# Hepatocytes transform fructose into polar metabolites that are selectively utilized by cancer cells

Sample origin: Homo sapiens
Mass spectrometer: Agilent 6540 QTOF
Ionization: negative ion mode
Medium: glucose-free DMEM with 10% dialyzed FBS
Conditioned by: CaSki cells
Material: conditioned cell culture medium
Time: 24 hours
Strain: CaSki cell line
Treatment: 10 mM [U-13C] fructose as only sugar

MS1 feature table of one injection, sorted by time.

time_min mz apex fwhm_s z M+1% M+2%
9.76 762.190 6.5e2 7 1 49 -
9.77 280.019 1.0e3 17 - - -
9.77 158.991 8.4e2 11 - - -
9.77 494.972 7.3e2 6 - - -
9.79 177.041 1.7e3 18 - - -
9.79 438.968 1.2e3 18 - - -
9.79 306.084 6.4e2 6 - - -
9.79 209.023 5.5e2 13 - - -
9.81 379.091 1.2e3 7 - - -
9.81 340.988 5.8e2 16 - - -
9.84 87.009 1.3e3 12 - - -
9.84 203.058 8.0e2 20 - - -
9.84 205.067 7.0e2 5 - - -
9.84 90.020 6.6e2 9 - - -
9.86 114.937 8.6e2 43 - - -
9.86 95.061 8.1e2 23 - - -
9.87 161.046 1.9e3 22 - - -
9.87 172.965 1.7e3 15 - - -
9.87 235.957 1.6e3 11 - - -
9.87 165.030 1.3e3 13 - - -
9.87 182.993 1.1e3 45 - - -
9.87 118.998 6.8e2 22 - - -
9.87 135.029 6.1e2 10 - - -
9.89 214.051 1.5e3 7 - - -
9.89 158.994 1.0e3 13 - - -
9.89 199.058 9.9e2 10 - - -
9.89 117.956 7.2e2 37 - - -
9.91 171.003 1.5e3 11 - - -
9.91 194.906 1.0e3 21 - - -
9.91 299.967 6.0e2 12 - - -
9.91 176.963 5.9e2 15 - - -
9.92 338.978 9.2e2 13 - - -
9.92 178.846 7.9e2 25 - - -
9.92 215.047 7.5e2 7 - - -
9.92 180.989 7.0e2 10 - - -
9.92 175.962 6.8e2 21 - - -
9.92 372.978 6.3e2 12 - - -
9.92 306.075 6.1e2 7 - - -
9.94 163.029 1.3e3 20 - - -
9.94 73.026 8.5e2 12 - - -
9.94 203.061 7.9e2 8 - - -
9.94 237.127 6.2e2 43 - - -
9.94 205.058 5.9e2 10 - - -
9.94 111.002 5.6e2 31 - - -
9.96 208.031 1.8e3 16 - - -
9.96 234.927 9.7e2 26 - - -
9.96 210.983 8.1e2 43 - - -
9.96 372.902 7.6e2 7 - - -
9.96 325.185 7.5e2 10 - - -
9.96 121.033 7.0e2 11 - - -
9.96 272.981 6.9e2 10 - - -
9.97 194.993 1.7e3 13 - - -
9.97 280.987 1.3e3 17 - - -
9.99 59.014 1.4e3 15 - - -
9.99 230.992 1.4e3 15 - - -
9.99 176.046 8.6e2 6 - - -
9.99 120.032 8.1e2 7 - - -
9.99 252.938 7.9e2 31 - - -
9.99 294.182 6.4e2 14 - - -
9.99 394.882 5.9e2 14 - - -
10.01 349.186 1.4e3 8 - - -
10.02 330.908 9.5e2 54 - - -
10.02 214.834 6.5e2 22 - - -
10.02 372.040 6.5e2 7 - - -
10.02 461.901 5.9e2 16 - - -
10.04 131.084 1.7e3 11 - - -
10.04 318.983 8.7e2 12 - - -
10.04 390.987 5.6e2 24 - - -
10.06 494.973 7.6e2 8 - - -
10.06 185.083 6.3e2 10 - - -
10.07 196.871 6.0e2 28 - - -
10.11 107.936 6.6e2 28 - - -
10.12 494.971 8.7e2 48 - - -
10.12 342.969 7.5e2 11 - - -
10.12 282.987 7.1e2 11 - - -
10.14 105.039 1.6e3 12 - - -
10.14 372.906 8.4e2 39 - - -
10.14 257.941 7.6e2 40 - - -
10.14 333.997 5.6e2 8 - - -
10.14 394.888 5.4e2 28 - - -
10.16 194.991 1.9e3 6 - - -
10.16 490.970 1.3e3 111 - - -
10.16 335.000 9.0e2 8 - - -
10.16 313.021 6.3e2 6 - - -
10.16 440.987 5.7e2 7 - - -
10.17 332.996 1.3e3 8 - - -
10.17 57.034 1.1e3 14 - - -
10.19 166.994 1.2e3 15 - - -
10.19 229.004 9.5e2 10 - - -
10.19 322.984 6.5e2 24 - - -
10.19 246.994 6.3e2 12 - - -
10.22 422.971 5.9e2 17 - - -
10.24 58.034 9.3e2 13 - - -
10.24 240.018 9.0e2 13 - - -
10.26 318.980 1.1e3 10 - - -
10.26 436.962 5.3e2 6 - - -
10.27 73.026 6.1e2 9 - - -
10.27 199.057 5.8e2 7 - - -
10.29 372.909 8.0e2 11 - - -
10.29 257.941 6.4e2 8 - - -
10.29 372.970 6.3e2 14 - - -
10.31 282.983 8.7e2 6 - - -
10.31 161.048 8.6e2 8 - - -
10.31 340.986 6.5e2 5 - - -
10.31 290.993 6.3e2 15 - - -
10.31 160.025 5.6e2 9 - - -
10.32 229.008 9.0e2 7 - - -
10.32 129.015 5.4e2 8 - - -
10.34 236.027 1.3e3 8 - - -
10.34 203.057 1.1e3 12 - - -
10.34 115.050 8.1e2 17 - - -
10.34 111.007 6.2e2 20 - - -
10.34 247.004 5.5e2 12 - - -
10.36 438.970 1.2e3 34 - - -
10.36 282.045 1.2e3 12 - - -
10.36 158.991 8.7e2 17 - - -
10.36 204.065 6.7e2 6 - - -
10.36 229.011 6.2e2 9 - - -
10.37 325.183 7.1e2 17 - - -
10.37 98.025 6.1e2 24 - - -
10.37 440.988 5.5e2 16 - - -
10.37 118.957 5.3e2 10 - - -
10.39 140.985 1.2e3 63 - - -
10.39 78.960 9.4e2 22 - - -
10.41 338.973 1.5e3 15 - - -
10.41 104.001 9.9e2 85 - - -
10.42 182.998 1.1e3 17 - - -
10.44 175.067 1.6e3 6 - - -
10.44 149.022 1.5e3 4 - - -
10.44 262.957 1.1e3 17 - - -
10.44 280.986 1.1e3 19 - - -
10.44 172.991 9.3e2 6 - - -
10.44 178.950 5.9e2 10 - - -
10.44 544.969 5.7e2 22 - - -
10.46 234.928 1.8e3 13 - - -
10.46 177.040 1.5e3 47 - - -
10.46 194.906 9.7e2 7 - - -
10.46 236.932 9.4e2 10 - - -
10.46 338.909 7.2e2 11 - - -
10.46 158.955 6.3e2 12 - - -
10.46 256.239 6.2e2 19 - - -
10.46 424.056 5.5e2 8 - - -
10.47 105.937 1.3e3 132 - - -
10.47 105.968 8.8e2 15 - - -
10.47 390.985 8.0e2 9 - - -
10.47 294.180 7.3e2 11 - - -
10.47 314.898 6.9e2 14 - - -
10.47 117.957 6.3e2 54 - - -
10.49 210.979 1.1e3 15 - - -
10.49 372.975 8.5e2 17 - - -
10.49 129.017 5.5e2 17 - - -
10.51 336.074 1.7e3 7 - - -
10.51 80.975 5.5e2 35 - - -
10.52 334.065 1.1e3 12 - - -
10.52 165.026 7.1e2 16 - - -
10.52 185.079 6.6e2 5 - - -
10.56 394.888 6.7e2 9 - - -
10.56 214.835 6.1e2 28 - - -
10.57 210.983 9.3e2 12 - - -
10.57 207.021 7.9e2 12 - - -
10.57 290.995 7.1e2 7 - - -
10.57 222.993 5.9e2 7 - - -
10.59 314.969 1.5e3 11 1 35 -
10.61 71.014 7.1e2 11 - - -
10.61 118.008 5.9e2 13 - - -
10.64 112.984 7.5e2 7 - - -
10.64 156.948 7.4e2 21 - - -
10.64 232.994 6.8e2 10 - - -
10.64 134.118 5.8e2 6 - - -
10.66 158.995 1.1e3 29 - - -
10.66 146.016 8.5e2 12 - - -
10.67 230.990 1.5e3 42 - - -
10.67 316.967 8.5e2 6 - - -
10.69 490.965 1.1e3 9 - - -
10.69 340.910 5.9e2 9 - - -
10.71 294.185 6.4e2 14 - - -
10.72 207.018 9.5e2 7 - - -
10.74 330.910 1.4e3 36 - - -
10.74 203.057 1.0e3 10 - - -
10.74 262.960 8.2e2 7 - - -
10.74 154.971 8.0e2 9 - - -
10.76 438.970 1.4e3 81 - - -
10.76 280.987 1.2e3 11 - - -
10.76 190.020 8.2e2 9 - - -
10.76 257.941 6.9e2 14 - - -
10.76 114.937 6.2e2 82 - - -
10.77 193.030 1.5e3 55 - - -
10.77 240.999 8.1e2 15 - - -
10.77 190.028 7.5e2 11 - - -
10.77 294.180 7.1e2 20 - - -
10.77 338.908 6.9e2 12 - - -
10.77 538.962 6.1e2 25 - - -
10.79 168.989 6.3e2 6 - - -
10.79 684.267 5.4e2 8 - - -
10.81 394.884 8.8e2 28 - - -
10.81 106.003 7.7e2 35 - - -
10.82 120.998 1.7e3 17 - - -
10.82 149.012 1.2e3 33 - - -
10.82 119.000 1.0e3 12 - - -
10.82 467.091 8.6e2 9 - - -
10.82 470.877 6.6e2 27 - - -
10.82 314.896 6.4e2 8 - - -
10.82 322.983 5.4e2 17 - - -
10.84 185.083 6.1e2 32 - - -
10.86 330.912 1.6e3 34 - - -
10.86 256.939 9.9e2 22 - - -
10.86 182.997 9.2e2 48 - - -
10.86 312.903 6.3e2 44 - - -
10.87 161.011 1.1e3 13 - - -
10.87 107.936 8.4e2 37 - - -
10.89 98.966 1.9e3 53 - - -
10.89 177.004 1.4e3 15 - - -
10.89 314.892 6.6e2 9 - - -
10.91 372.977 9.2e2 21 - - -
10.91 390.979 6.2e2 9 - - -
10.92 121.027 5.5e2 7 - - -
10.92 594.966 5.4e2 32 - - -
10.94 328.909 1.7e3 121 - - -
10.94 207.018 1.1e3 17 - - -
10.94 200.958 8.7e2 11 - - -
10.94 205.037 8.1e2 16 - - -
10.94 453.082 7.9e2 9 - - -
10.96 372.905 1.3e3 65 - - -
10.96 118.998 1.2e3 25 - - -
10.96 488.966 1.0e3 122 - - -
10.96 158.991 8.6e2 20 - - -
10.96 981.994 7.1e2 11 - - -
10.96 154.972 6.0e2 5 - - -
10.97 290.995 1.0e3 18 - - -
10.97 105.970 8.0e2 6 - - -
10.97 746.818 6.6e2 15 - - -
10.99 221.062 1.2e3 12 - - -
10.99 165.032 7.7e2 6 - - -
10.99 222.995 6.4e2 12 - - -
11.01 490.970 1.7e3 88 - - -
11.01 168.988 1.4e3 18 - - -
11.01 191.136 1.2e3 26 - - -
11.01 198.992 8.8e2 13 - - -
11.01 282.987 7.9e2 22 - - -
11.01 287.957 6.6e2 11 - - -
11.01 314.892 6.5e2 18 - - -
11.01 340.993 6.1e2 12 - - -
11.02 366.977 8.0e2 10 - - -
11.04 270.936 9.9e2 27 - - -
11.06 58.030 7.6e2 54 - - -
11.06 564.848 6.8e2 13 - - -
11.06 572.813 5.4e2 11 - - -
11.07 175.963 1.2e3 36 - - -
11.07 111.006 1.0e3 60 - - -
11.07 115.006 7.1e2 15 - - -
11.07 426.069 7.0e2 8 - - -
11.07 178.946 6.8e2 30 - - -
11.07 154.067 6.1e2 8 - - -
11.07 390.986 5.7e2 12 - - -
11.09 439.098 1.7e3 11 - - -
11.09 176.958 1.3e3 16 - - -
11.09 348.877 1.3e3 14 - - -
11.09 105.969 9.2e2 16 - - -
11.09 180.994 7.7e2 8 - - -
11.11 170.996 1.6e3 67 - - -
11.11 152.992 7.0e2 15 - - -
11.11 294.184 6.8e2 12 - - -
11.12 388.972 1.8e3 77 - - -
11.12 207.022 1.0e3 8 - - -
11.12 441.103 5.6e2 15 - - -
11.14 570.852 9.2e2 70 - - -
11.14 60.999 8.7e2 8 - - -
11.17 149.010 1.5e3 51 - - -
11.17 257.941 6.5e2 45 - - -
11.17 117.954 6.0e2 24 - - -
11.19 119.000 1.4e3 41 - - -
11.19 246.063 8.1e2 15 - - -
11.19 366.995 7.3e2 9 - - -
11.19 266.976 6.0e2 8 - - -
11.21 241.001 7.6e2 11 - - -
11.22 168.986 1.8e3 11 - - -
11.24 340.991 6.2e2 10 - - -
11.24 550.850 5.9e2 11 - - -
11.26 170.992 1.6e3 7 - - -
11.26 191.174 7.3e2 6 - - -
11.27 210.978 1.3e3 14 - - -
11.27 256.943 7.6e2 12 - - -
11.27 290.996 7.5e2 9 - - -
11.27 61.010 5.4e2 7 - - -
11.29 176.961 1.5e3 35 - - -
11.29 280.989 1.0e3 28 - - -
11.29 198.996 9.7e2 16 - - -
11.29 128.036 7.4e2 11 - - -
11.29 434.961 6.0e2 6 - - -
11.29 330.975 6.0e2 12 - - -
11.29 212.913 5.8e2 19 - - -
11.31 140.984 1.1e3 99 - - -
11.31 112.986 9.3e2 65 - - -
11.31 603.050 7.8e2 9 - - -
11.31 240.996 7.8e2 7 - - -
11.31 106.004 6.2e2 12 - - -
11.32 368.059 9.6e2 11 - - -
11.32 282.987 8.1e2 9 - - -
11.32 684.277 6.4e2 45 - - -
11.34 798.999 5.6e2 6 - - -
11.34 185.085 5.4e2 14 - - -
11.34 777.009 5.3e2 10 - - -
11.36 792.069 8.1e2 11 - - -
11.37 105.936 9.9e2 12 - - -
11.37 982.010 7.4e2 31 - - -
11.37 166.985 6.3e2 17 - - -
11.39 351.306 6.1e2 9 - - -
11.41 170.996 1.2e3 11 - - -
11.41 220.987 6.2e2 13 - - -
11.42 282.986 8.7e2 33 - - -
11.42 338.909 7.0e2 23 - - -
11.42 229.005 6.6e2 11 - - -
11.42 78.960 6.4e2 20 - - -
11.44 177.005 1.7e3 32 - - -
11.44 222.989 6.2e2 8 - - -
11.46 60.997 8.2e2 8 - - -
11.46 352.925 7.6e2 5 - - -
11.47 348.874 1.2e3 30 - - -
11.47 746.818 9.2e2 33 - - -
11.47 294.183 6.6e2 24 - - -
11.49 724.835 1.6e3 46 - - -
11.49 351.926 8.8e2 12 - - -
11.49 209.032 7.7e2 14 - - -
11.49 264.955 7.1e2 25 - - -
11.51 210.979 1.2e3 14 - - -
11.51 77.002 5.8e2 34 - - -
11.52 207.017 1.6e3 30 - - -
11.52 514.930 5.9e2 13 - - -
11.54 230.991 1.4e3 21 - - -
11.54 168.990 9.8e2 20 - - -
11.54 215.052 9.4e2 12 - - -
11.54 180.992 7.8e2 9 - - -
11.56 388.974 1.7e3 20 - - -
11.56 158.995 8.7e2 35 - - -
11.56 87.007 8.6e2 44 - - -
11.56 684.279 6.5e2 12 - - -
11.56 59.014 6.5e2 21 - - -
11.57 215.055 8.3e2 9 - - -
11.57 330.910 8.2e2 15 - - -
11.57 180.996 8.1e2 9 - - -
11.59 117.955 6.3e2 18 - - -
11.59 158.011 6.3e2 25 - - -
11.59 216.982 6.1e2 5 - - -
11.61 388.970 1.2e3 16 - - -
11.61 229.000 7.0e2 11 - - -
11.61 142.014 6.7e2 30 - - -
11.61 494.975 6.2e2 38 - - -
11.62 683.274 1.8e3 120 - - -
11.62 160.943 1.1e3 14 - - -
11.62 348.870 1.1e3 13 - - -
11.62 90.995 1.1e3 5 - - -
11.62 200.955 1.0e3 15 - - -
11.62 290.992 9.5e2 20 - - -
11.62 266.970 7.2e2 12 - - -
11.62 178.945 6.9e2 7 - - -
11.62 486.941 5.6e2 7 - - -
11.64 60.993 8.4e2 8 - - -
11.64 166.980 7.9e2 6 - - -
11.64 142.922 6.2e2 18 - - -
11.66 900.800 1.0e3 19 - - -
11.66 203.941 8.5e2 30 - - -
11.66 239.980 6.0e2 15 - - -
11.67 488.963 8.3e2 21 - - -
11.67 231.992 5.6e2 13 - - -
11.69 252.940 1.8e3 46 - - -
11.69 536.936 9.5e2 18 - - -
11.69 106.005 5.8e2 19 - - -
11.71 203.938 1.2e3 8 - - -
11.71 280.991 9.7e2 13 - - -
11.71 486.941 7.0e2 17 - - -
11.71 180.993 6.8e2 6 - - -
11.72 889.797 5.4e2 9 - - -
11.76 86.975 1.5e3 22 - - -
11.77 403.838 1.8e3 45 - - -
11.77 414.837 1.7e3 19 1 23 76
11.77 118.942 8.1e2 6 - - -
11.77 1318.734 7.9e2 14 - - -
11.77 800.820 6.6e2 4 - - -
11.79 294.907 1.8e3 10 - - -
11.79 470.870 1.8e3 9 - - -
11.79 1406.714 1.6e3 11 1 31 -
11.79 200.957 1.5e3 47 - - -
11.79 230.988 1.4e3 31 - - -
11.79 254.884 1.4e3 8 - - -
11.79 305.070 1.1e3 7 - - -
11.79 1142.766 1.0e3 20 1 38 -
11.79 590.803 9.6e2 16 - - -
11.79 592.805 9.2e2 17 - - -
11.79 212.914 8.3e2 14 - - -
11.79 648.820 6.2e2 6 - - -
11.79 858.876 5.5e2 9 - - -
11.81 588.801 1.5e3 13 - - -
11.81 198.928 1.2e3 16 - - -
11.81 787.113 1.2e3 10 - - -
11.81 646.833 1.0e3 8 - - -
11.81 79.958 8.1e2 12 - - -
11.81 1076.762 7.3e2 34 - - -
11.81 114.938 7.0e2 47 - - -
11.81 263.893 6.8e2 16 - - -
11.82 388.873 1.2e3 23 - - -
